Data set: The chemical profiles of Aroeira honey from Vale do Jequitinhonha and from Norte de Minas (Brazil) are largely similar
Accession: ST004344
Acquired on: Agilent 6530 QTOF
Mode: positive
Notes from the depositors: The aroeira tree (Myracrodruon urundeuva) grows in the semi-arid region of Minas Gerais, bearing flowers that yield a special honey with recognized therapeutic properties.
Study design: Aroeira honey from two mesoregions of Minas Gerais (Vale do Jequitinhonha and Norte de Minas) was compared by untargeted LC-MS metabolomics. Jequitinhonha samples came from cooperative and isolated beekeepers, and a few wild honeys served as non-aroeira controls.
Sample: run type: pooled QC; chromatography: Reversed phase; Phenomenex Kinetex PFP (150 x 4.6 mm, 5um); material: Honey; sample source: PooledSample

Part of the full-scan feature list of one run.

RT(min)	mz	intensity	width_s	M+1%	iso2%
5.45	113.024	1.1e3	11	-	-
5.46	145.049	1.5e3	3	-	-
5.46	315.159	1.4e3	13	-	-
5.46	154.975	1.2e3	26	-	-
5.47	237.088	4.0e3	6	-	-
5.48	122.097	2.6e3	4	-	-
5.48	125.926	1.4e3	4	-	-
5.48	158.996	1.1e3	4	-	-
5.49	182.997	1.7e3	7	-	-
5.49	414.266	1.6e3	5	-	-
5.49	109.944	1.5e3	4	-	-
5.50	106.972	1.1e3	9	-	-
5.50	122.057	1.1e3	9	-	-
5.51	127.072	1.2e3	31	-	-
5.51	234.908	1.1e3	10	-	-
5.52	312.145	2.1e3	9	-	-
5.52	331.102	1.3e3	7	-	-
5.52	282.136	1.2e3	8	-	-
5.53	456.208	2.7e3	20	25	-
5.53	331.097	1.2e3	6	-	-
5.54	194.119	1.8e3	16	-	-
5.54	114.066	1.8e3	15	-	-
5.55	203.080	1.9e3	6	-	-
5.56	412.217	3.1e3	6	-	-
5.56	159.027	1.5e3	5	-	-
5.56	438.197	1.5e3	15	-	-
5.56	221.093	1.4e3	7	-	-
5.57	306.134	3.3e3	6	30	-
5.57	263.103	1.7e3	6	-	-
5.57	405.127	1.5e3	6	-	-
5.57	315.159	1.3e3	3	-	-
5.57	217.104	1.2e3	4	-	-
5.58	234.149	2.6e3	24	-	-
5.58	291.072	1.4e3	7	-	-
5.58	203.083	1.3e3	7	-	-
5.58	110.956	1.2e3	7	-	-
5.59	102.128	2.4e3	25	-	-
5.59	297.240	2.2e3	12	-	-
5.59	124.039	1.3e3	15	-	-
5.59	320.120	1.2e3	6	-	-
5.60	121.029	3.0e3	28	-	-
5.60	315.157	1.8e3	15	-	-
5.61	279.161	1.7e3	10	-	-
5.61	273.184	1.2e3	14	-	-
5.61	329.173	1.8e3	21	-	-
5.61	105.035	1.4e3	4	-	-
5.61	943.990	1.2e3	14	-	-
5.62	142.948	1.5e3	11	-	-
5.62	102.947	1.2e3	5	-	-
5.62	170.080	1.2e3	4	-	-
5.62	261.132	1.1e3	8	-	-
5.65	103.055	2.1e3	4	-	-
5.66	118.065	1.9e3	5	-	-
5.66	110.070	1.7e3	11	-	-
5.66	340.140	1.6e3	9	-	-
5.66	188.879	1.2e3	16	-	-
5.66	144.065	2.0e3	6	-	-
5.66	180.102	1.5e3	5	-	-
5.66	337.082	1.1e3	5	-	-
5.68	233.157	2.4e3	4	-	-
5.68	251.168	1.9e3	7	-	-
5.69	339.156	2.0e3	4	-	-
5.70	154.973	1.2e3	14	-	-
5.71	320.113	2.2e3	7	-	-
5.71	252.123	1.4e3	31	-	-
5.71	134.941	1.1e3	13	-	-
5.72	229.059	2.5e3	5	-	-
5.72	170.997	1.5e3	11	-	-
5.73	180.974	1.1e3	11	-	-
5.74	137.964	1.3e3	20	-	-
5.75	130.066	2.0e3	6	-	-
5.75	234.909	1.1e3	8	-	-
5.75	110.071	1.1e3	6	-	-
5.76	231.077	3.3e3	6	-	-
5.76	109.945	1.2e3	7	-	-
5.76	203.082	1.1e3	5	-	-
5.77	126.968	1.2e3	8	-	-
5.77	365.109	1.2e3	3	-	-
5.78	478.388	2.4e3	6	46	-
5.78	102.944	1.3e3	16	-	-
5.78	167.033	1.2e3	4	-	-
5.79	270.134	1.6e3	5	-	-
5.79	139.005	1.1e3	7	-	-
5.81	132.102	1.4e3	16	-	-
5.82	251.167	3.1e3	9	-	-
5.82	229.156	1.7e3	6	-	-
5.82	251.169	3.8e3	9	-	-
5.82	140.959	1.5e3	4	-	-
5.84	214.145	1.6e3	17	-	-
5.85	110.069	1.8e3	10	-	-
5.86	290.114	1.2e3	3	-	-
5.86	220.923	1.1e3	5	-	-
5.87	241.106	1.2e3	3	-	-
5.87	127.072	1.2e3	10	-	-
5.87	137.964	1.1e3	15	-	-
5.88	149.061	1.3e3	6	-	-
5.88	124.040	1.3e3	15	-	-
5.89	109.101	1.3e3	5	-	-
5.90	234.151	3.0e3	29	-	-
5.90	441.802	1.2e3	41	-	-
5.92	322.129	3.6e3	5	24	-
5.93	339.154	3.1e3	4	-	-
5.94	162.132	1.4e3	2	-	-
5.95	121.029	2.4e3	25	-	-
5.95	543.182	2.1e3	5	36	-
5.95	176.091	1.7e3	10	-	-
5.96	160.075	4.1e3	5	-	-
5.96	351.119	1.1e3	7	-	-
5.96	111.044	1.1e3	20	-	-
5.97	279.159	1.3e3	30	-	-
5.98	224.128	4.4e3	3	-	-
5.98	383.147	3.4e3	5	32	-
5.98	123.045	1.4e3	4	-	-
5.98	124.965	1.1e3	10	-	-
5.98	130.065	1.1e3	8	-	-
5.98	338.342	1.1e3	12	-	-
5.99	165.055	1.7e3	5	-	-
5.99	175.917	1.5e3	6	-	-
5.99	338.123	1.2e3	7	-	-
5.99	122.967	2.3e3	12	-	-
6.01	445.796	2.8e3	46	36	-
6.01	340.140	1.3e3	4	-	-
6.01	129.102	1.2e3	8	-	-
6.01	234.909	1.1e3	6	-	-
6.02	353.172	1.1e3	10	-	-
6.02	112.999	1.1e3	24	-	-
6.03	251.168	3.6e3	14	19	-
6.03	140.957	1.9e3	32	-	-
6.04	365.105	1.7e3	20	-	-
6.04	310.130	1.1e3	6	-	-
6.04	313.089	2.7e3	4	-	-
6.04	265.023	1.6e3	28	-	-
6.05	195.119	1.2e3	4	-	-
6.05	322.131	1.2e3	8	-	-
6.05	190.144	1.2e3	3	-	-
6.06	113.964	3.5e3	4	-	-
6.06	128.951	2.5e3	56	-	-
6.06	125.988	2.4e3	3	-	-
6.06	266.103	1.8e3	4	-	-
6.06	138.056	1.3e3	12	-	-
6.06	158.002	1.3e3	5	-	-
6.06	143.038	1.1e3	5	-	-
6.07	309.123	1.4e3	27	-	-
6.07	273.184	1.2e3	16	-	-
6.08	161.061	1.4e3	17	-	-
6.08	116.932	1.4e3	9	-	-
6.08	106.952	1.1e3	3	-	-
6.09	297.242	1.4e3	7	-	-
6.09	154.975	1.4e3	18	-	-
6.09	160.110	1.1e3	18	-	-
6.09	152.980	1.7e3	14	-	-
6.09	141.958	1.3e3	15	-	-
6.11	511.192	2.0e3	5	48	-
6.11	133.927	1.7e3	25	-	-
6.11	317.113	1.1e3	11	-	-
6.11	214.142	1.1e3	8	-	-
6.11	102.944	1.1e3	30	-	-
6.12	135.044	1.3e3	33	-	-
6.12	106.971	1.1e3	5	-	-
6.13	297.240	1.6e3	30	-	-
6.13	114.066	1.5e3	18	-	-
6.13	441.801	1.4e3	4	-	-
6.14	445.795	2.5e3	16	-	-
6.14	329.173	1.9e3	29	-	-
6.14	308.112	1.6e3	5	-	-
6.14	353.302	1.5e3	16	-	-
6.15	234.908	1.1e3	19	-	-
6.15	320.112	1.1e3	6	-	-
6.15	441.805	1.1e3	14	-	-
6.16	180.101	1.9e3	5	-	-
6.16	142.946	1.3e3	18	-	-
6.17	136.061	1.8e3	6	-	-
6.18	100.932	1.6e3	15	-	-
6.18	162.129	1.5e3	9	-	-
6.19	150.077	1.7e3	4	-	-
6.19	282.119	1.7e3	4	-	-
6.20	311.074	4.7e3	3	-	-
6.20	490.192	4.5e3	6	22	-
6.20	194.117	3.1e3	27	-	-
6.20	365.131	1.6e3	4	-	-
6.20	347.122	1.2e3	4	-	-
6.21	313.089	2.7e3	7	26	-
6.21	135.044	1.8e3	10	-	-
6.21	110.070	1.4e3	15	-	-
6.21	198.930	1.1e3	16	-	-
6.22	173.072	3.1e3	5	-	-
6.22	437.160	1.2e3	5	-	-
6.22	137.964	1.2e3	29	-	-
6.23	232.203	1.5e3	6	-	-
6.23	437.164	1.3e3	4	-	-
6.23	207.032	1.2e3	20	-	-
6.25	214.144	1.3e3	3	-	-
6.25	315.154	1.2e3	9	-	-
6.26	140.954	1.5e3	5	-	-
6.26	107.049	1.2e3	9	-	-
6.26	446.801	1.2e3	4	-	-
6.27	246.113	4.1e3	5	25	-
6.27	274.108	2.4e3	5	-	-
6.27	119.050	1.6e3	3	-	-
6.28	120.081	3.9e3	7	-	-
6.28	220.096	3.0e3	5	-	-
6.28	112.955	1.8e3	31	-	-
6.28	174.091	1.2e3	9	-	-
6.28	158.060	1.1e3	9	-	-
6.29	232.096	1.8e3	13	-	-
6.29	244.096	1.8e3	5	-	-
6.29	132.102	1.7e3	19	-	-
6.29	313.136	1.1e3	4	-	-
6.30	132.081	4.2e3	4	-	-
6.30	166.087	1.6e3	6	-	-
6.30	324.143	1.5e3	6	-	-
6.30	159.067	1.2e3	4	-	-
6.31	143.071	1.9e3	4	-	-
6.31	142.064	1.4e3	5	-	-
6.31	107.070	1.1e3	8	-	-
6.32	323.125	1.7e3	5	-	-
6.32	149.057	1.4e3	7	-	-
6.32	111.044	1.4e3	5	-	-
6.32	252.122	1.2e3	4	-	-
6.32	501.158	1.1e3	5	-	-
6.32	153.040	1.1e3	5	-	-
6.33	320.113	1.1e3	9	-	-
6.36	170.996	1.2e3	34	-	-
6.36	339.154	1.2e3	5	-	-
6.39	232.144	3.9e3	3	-	-
6.39	175.919	1.8e3	18	-	-
6.39	196.130	1.3e3	4	-	-
6.39	154.974	1.2e3	11	-	-
6.39	153.139	1.1e3	12	-	-
6.39	108.081	1.1e3	3	-	-
6.44	188.880	1.2e3	6	-	-
6.44	130.064	1.1e3	3	-	-
6.45	232.134	4.4e3	12	-	-
6.45	166.958	1.5e3	29	-	-
6.45	240.122	1.2e3	4	-	-
6.45	309.122	1.2e3	5	-	-
6.45	315.157	1.1e3	20	-	-
6.46	232.153	3.1e3	4	-	-
6.46	393.300	1.4e3	9	-	-
6.46	414.270	1.2e3	6	-	-
6.47	315.154	1.2e3	7	-	-
6.47	244.943	1.9e3	4	-	-
6.48	114.127	1.2e3	6	-	-
6.49	132.102	1.6e3	6	-	-
6.50	136.074	1.4e3	5	-	-
6.51	365.106	1.9e3	11	-	-
6.51	126.966	1.4e3	3	-	-
6.52	162.130	1.5e3	27	-	-
6.52	192.103	1.3e3	7	-	-
6.52	312.229	1.2e3	4	-	-
6.53	652.244	2.5e3	7	-	-
6.53	133.086	1.9e3	5	-	-
6.53	202.086	1.7e3	9	-	-
6.53	117.057	1.1e3	2	-	-
6.53	178.122	1.7e3	18	-	-
6.53	388.080	1.2e3	5	-	-
6.54	218.082	1.4e3	5	-	-
6.54	373.107	1.3e3	7	-	-
6.54	250.108	1.3e3	5	-	-
6.55	244.097	2.3e3	12	-	-
6.55	418.035	2.0e3	14	-	-
6.55	412.093	1.7e3	8	-	-
6.55	194.120	1.7e3	8	-	-
6.55	220.096	1.4e3	16	-	-
6.55	309.123	1.1e3	7	-	-
6.55	236.094	1.1e3	3	-	-
6.56	144.080	2.2e3	14	-	-
6.56	353.303	1.3e3	11	-	-
6.57	464.062	4.0e3	15	27	-
6.57	709.190	2.7e3	9	-	-
6.57	276.055	2.2e3	8	-	-
6.57	274.108	2.1e3	8	-	-
6.57	448.085	1.3e3	11	-	-
6.57	145.049	1.2e3	13	-	-
6.58	402.063	2.3e3	7	-	-
6.58	679.231	1.1e3	10	-	-
6.58	223.065	1.1e3	6	-	-
6.58	366.146	1.1e3	4	-	-
6.58	721.214	1.1e3	6	52	-
6.58	162.090	3.9e3	16	-	-
6.58	127.039	3.7e3	9	-	-
6.58	217.106	2.7e3	8	-	-
6.58	150.091	1.6e3	10	-	-
6.58	546.147	1.4e3	12	-	-
6.59	699.232	3.6e3	10	38	-
6.59	143.059	2.2e3	9	-	-
6.59	280.118	2.0e3	7	-	-
6.59	164.986	1.7e3	4	-	-
6.59	293.176	1.5e3	12	-	-
6.59	312.231	1.4e3	17	-	-
6.59	710.194	1.2e3	7	-	-
6.60	222.114	1.3e3	6	-	-
6.60	298.129	1.3e3	7	-	-
6.60	174.091	1.3e3	17	-	-
6.60	420.034	1.3e3	8	-	-
6.60	163.124	1.2e3	4	-	-
6.61	501.158	2.9e3	5	28	-
6.61	268.118	1.8e3	7	-	-
6.61	266.130	1.7e3	9	-	-
6.61	731.169	1.6e3	12	51	-
6.61	190.086	1.4e3	8	-	-
6.61	480.035	1.1e3	9	-	-
6.61	109.943	1.1e3	5	-	-
6.62	367.097	3.3e3	13	-	-
6.62	382.058	2.0e3	13	-	-
6.62	405.174	1.9e3	9	-	-
6.62	292.027	1.3e3	12	-	-
6.62	112.039	1.3e3	8	-	-
6.62	167.034	1.2e3	6	-	-
6.62	204.100	1.1e3	12	-	-
6.63	529.151	2.7e3	6	-	-
6.63	264.054	2.0e3	12	-	-
6.63	715.199	2.0e3	10	34	-
6.63	855.267	1.7e3	4	44	-
6.63	517.182	1.1e3	7	-	-
6.63	247.115	1.1e3	17	-	-
6.63	473.127	2.7e3	15	-	-
6.63	515.188	2.1e3	7	-	-
6.63	133.083	2.0e3	12	-	-
6.63	723.193	1.8e3	4	-	-
6.63	250.040	1.7e3	6	-	-
6.63	101.039	1.6e3	5	-	-
6.63	721.207	1.3e3	7	-	-
6.63	331.099	1.3e3	4	-	-
6.63	381.052	1.2e3	10	-	-
6.63	387.162	1.2e3	6	-	-
6.63	556.167	1.1e3	4	-	-
6.63	421.062	1.1e3	5	-	-
6.64	148.075	4.8e3	5	-	-
6.64	520.204	4.2e3	4	35	-
6.64	518.213	2.9e3	4	50	-
6.64	535.190	2.7e3	4	-	-
6.64	701.212	2.6e3	4	40	-
6.64	117.056	2.0e3	4	-	-
6.64	553.147	1.6e3	6	-	-
6.64	467.091	1.5e3	3	-	-
6.64	544.114	1.3e3	5	-	-
6.64	549.165	1.3e3	3	-	-
6.64	542.184	1.2e3	4	-	-
6.64	397.112	1.2e3	4	-	-
6.64	547.137	1.2e3	4	-	-
6.65	385.085	2.7e3	4	40	45
6.65	255.982	2.3e3	6	-	-
6.65	391.097	2.0e3	5	-	-
6.65	539.158	1.8e3	5	-	-
6.65	499.166	1.8e3	5	-	-
6.65	230.079	1.6e3	9	-	-
6.65	317.983	1.6e3	5	-	-
6.65	540.167	1.5e3	4	-	-
6.65	572.142	1.4e3	3	-	-
6.65	407.066	1.3e3	3	-	-
6.65	117.059	1.3e3	6	-	-
6.65	453.104	1.3e3	3	-	-
6.65	554.145	1.3e3	4	-	-
6.65	569.116	1.2e3	4	-	-
6.65	257.980	1.2e3	6	-	-
6.65	250.105	1.1e3	8	-	-
6.65	626.114	1.1e3	7	-	-
6.66	302.011	4.4e3	5	-	-
6.66	188.068	4.4e3	5	-	-
6.66	528.145	2.7e3	7	-	-
6.66	353.132	2.7e3	5	-	-
6.66	368.094	1.4e3	12	-	-
6.66	299.115	1.4e3	8	-	-
6.66	483.061	1.3e3	3	-	-
6.66	451.111	1.2e3	4	-	-
6.66	234.062	1.1e3	5	-	-
6.67	339.106	2.3e3	6	-	-
6.67	314.099	1.3e3	5	-	-
6.68	391.284	2.2e3	9	-	-
6.68	120.632	1.2e3	4	-	-
6.69	205.038	1.1e3	6	-	-
6.69	433.122	1.4e3	6	-	-
6.69	333.110	1.3e3	15	-	-
6.70	454.170	1.4e3	9	-	-
6.71	321.141	2.3e3	5	-	-
6.71	365.107	1.7e3	20	-	-
6.71	204.102	1.2e3	5	-	-
6.72	156.078	1.1e3	8	-	-
6.73	534.156	1.2e3	4	-	-
6.74	137.965	1.2e3	10	-	-
6.74	109.944	1.1e3	4	-	-
6.74	311.074	3.2e3	8	-	-
6.74	201.066	1.4e3	4	-	-
6.75	202.107	2.5e3	4	-	-
6.75	166.959	1.6e3	11	-	-
6.76	529.202	2.2e3	7	-	-
6.76	184.096	1.8e3	4	-	-
6.77	316.995	1.2e3	9	-	-
6.79	393.202	2.1e3	4	-	-
6.79	156.138	1.3e3	4	-	-
6.79	414.267	1.1e3	4	-	-
6.80	100.957	1.8e3	10	-	-
6.80	176.071	1.2e3	6	-	-
6.80	354.153	2.4e3	5	27	-
6.80	141.957	1.1e3	6	-	-
6.81	354.156	3.2e3	3	20	-
6.81	162.130	1.8e3	22	-	-
6.82	446.202	4.0e3	5	22	-
6.83	383.154	1.2e3	5	-	-
